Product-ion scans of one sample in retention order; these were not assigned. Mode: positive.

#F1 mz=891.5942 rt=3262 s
strong (>30%): 631.7772 760.8940
medium (5-30%): 583.6527 607.5785 746.8538 758.8824 759.7703 774.8038 874.0579
weak (<5%): 873.3259

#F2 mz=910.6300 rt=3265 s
strong (>30%): 716.8684 724.8113
medium (5-30%): 336.2863 575.7701 582.7224 605.6191 723.8453 852.9218 865.6753 892.9587

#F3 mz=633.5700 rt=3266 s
strong (>30%): 292.3513 347.4139 348.4091 559.7400
medium (5-30%): 177.2055 206.2649 558.7120 576.8217 577.7222 615.6298

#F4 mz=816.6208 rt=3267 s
strong (>30%): 184.0731
medium (5-30%): 253.2141 309.2772 631.5625
weak (<5%): 189.9196 214.8395 477.7345 558.4017 794.5333

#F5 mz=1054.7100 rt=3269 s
strong (>30%): 1036.9351
medium (5-30%): 548.7692 549.6603 550.8043 874.9185 1037.7405
weak (<5%): 454.2948 531.7694 730.7842 892.9109

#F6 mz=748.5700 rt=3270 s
strong (>30%): 184.2024
medium (5-30%): 185.2060 390.4825 624.7812
weak (<5%): 623.8443 730.8302

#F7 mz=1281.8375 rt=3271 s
strong (>30%): 758.9377 785.8022
medium (5-30%): 524.7841 740.9453 989.0348 1059.7788 1077.2838 1173.9067 1222.1564 1264.4586

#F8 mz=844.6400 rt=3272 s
strong (>30%): 184.1974 659.8165 786.9186 826.8735
medium (5-30%): 185.1511 757.6621 759.9285 784.9529 785.8221 827.9064

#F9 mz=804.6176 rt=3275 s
strong (>30%): 184.1686 619.8183 745.7371
medium (5-30%): 605.8178 617.9044 618.8874 621.8336 663.6514 746.8716 786.9574

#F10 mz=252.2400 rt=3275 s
strong (>30%): 140.1675 155.1913
medium (5-30%): 113.1184 192.1903
weak (<5%): 141.1054 155.9069 178.1716 194.2031 196.2219 197.1187

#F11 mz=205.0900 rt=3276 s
strong (>30%): 149.1746
medium (5-30%): 105.0128 164.1266
weak (<5%): 128.8349 140.8206 159.8360

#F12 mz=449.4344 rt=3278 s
strong (>30%): 137.1827 211.2295 225.2542 253.3121 267.3337 281.3326 323.3966 337.4061 393.4750
medium (5-30%): 207.2536

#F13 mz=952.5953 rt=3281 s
strong (>30%): 255.2313 256.2348 283.2633 309.2785 310.2821
medium (5-30%): 184.0730 281.2470 282.2515 284.2670 540.5736

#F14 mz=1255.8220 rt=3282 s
strong (>30%): 716.8864 719.0830 747.0402 785.0376 803.0251 901.1302 1168.3030 1169.2899 1212.4596 1237.3003

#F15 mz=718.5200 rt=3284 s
strong (>30%): 184.0787 576.6796
medium (5-30%): 185.1116 577.6782
weak (<5%): 186.0869 476.5349 477.4605 478.5067 481.5440 575.6893

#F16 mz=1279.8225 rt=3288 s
strong (>30%): 989.0160 1211.7777
medium (5-30%): 607.5549 784.8108 987.2595 988.1042 1124.6302 1168.4584 1236.7460 1262.4519

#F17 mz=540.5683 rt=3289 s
strong (>30%): 522.7970
medium (5-30%): 505.6869 521.9265 523.8472
weak (<5%): 504.7978

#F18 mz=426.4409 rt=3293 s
strong (>30%): 379.0140 407.9995 408.6514
medium (5-30%): 272.3042 338.7338 362.4406 382.7754 391.3664 395.1224 413.3444

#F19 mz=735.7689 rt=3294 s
strong (>30%): 184.1270
medium (5-30%): 185.1513 186.1231 350.4282 370.3710 388.4301 390.4262 649.7885 718.8585
weak (<5%): 371.3185

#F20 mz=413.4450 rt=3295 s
strong (>30%): 342.6618 369.3195 394.6509
medium (5-30%): 204.1390 213.1665 297.2934 340.7298 341.7371 366.6695 370.1312

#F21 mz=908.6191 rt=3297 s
strong (>30%): 724.0088 849.1461 883.5381 891.0281
medium (5-30%): 484.5750 755.0681 767.1887 781.9546 874.0769 891.8612

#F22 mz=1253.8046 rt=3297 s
strong (>30%): 309.3455 689.8664 693.7542 716.9273 717.8710 1083.1561 1112.2816 1229.1044 1236.3152
medium (5-30%): 768.5751

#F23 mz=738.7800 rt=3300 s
strong (>30%): 120.9659 146.9816 164.0082 184.0730 575.5029 597.4854 679.4672
medium (5-30%): 279.2680 555.4757 695.4542

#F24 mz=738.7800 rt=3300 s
strong (>30%): 679.7336 695.7080
medium (5-30%): 597.7287 720.8185
weak (<5%): 164.1004 555.8647 615.8547 680.7124 696.4553 721.7949

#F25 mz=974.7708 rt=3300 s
strong (>30%): 439.2030 495.2649 551.3279
medium (5-30%): 368.3886 607.3893
weak (<5%): 281.2474 309.2755 310.2816 383.1403 942.2152

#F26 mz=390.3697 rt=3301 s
strong (>30%): 292.2998 390.3709
medium (5-30%): 91.0261 103.9686 106.9163 109.1009 170.2098 273.2582 291.8611 306.1793

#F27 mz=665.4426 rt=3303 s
strong (>30%): 608.6843 609.6357 646.8703 647.7832
medium (5-30%): 553.6583 581.6678 605.8792 607.7067 629.8967 648.8424

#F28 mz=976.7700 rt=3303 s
strong (>30%): 281.2473 309.2787
medium (5-30%): 495.2644 496.2689 497.2717 552.3312
weak (<5%): 95.0857 439.2021 440.2061 553.3328

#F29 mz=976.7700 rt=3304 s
strong (>30%): 607.6534 608.6481 609.6120
medium (5-30%): 496.5544 551.5811 552.5682 553.5363
weak (<5%): 495.5137 497.5234 610.2643

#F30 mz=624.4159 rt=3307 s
strong (>30%): 568.4845 606.9011
medium (5-30%): 341.4091 512.6155 564.7658 566.7935 605.9369 607.7157
weak (<5%): 496.0764 589.7482

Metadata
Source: Homo sapiens
MS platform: LTQ Orbitrap Velos
Sample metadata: method: lipidomics LC-MS/MS positive mode, HSS T3 column, LTQ Orbitrap Velos; material: primary human airway epithelial cells; time: 48 h; treatment: mock infection
Title: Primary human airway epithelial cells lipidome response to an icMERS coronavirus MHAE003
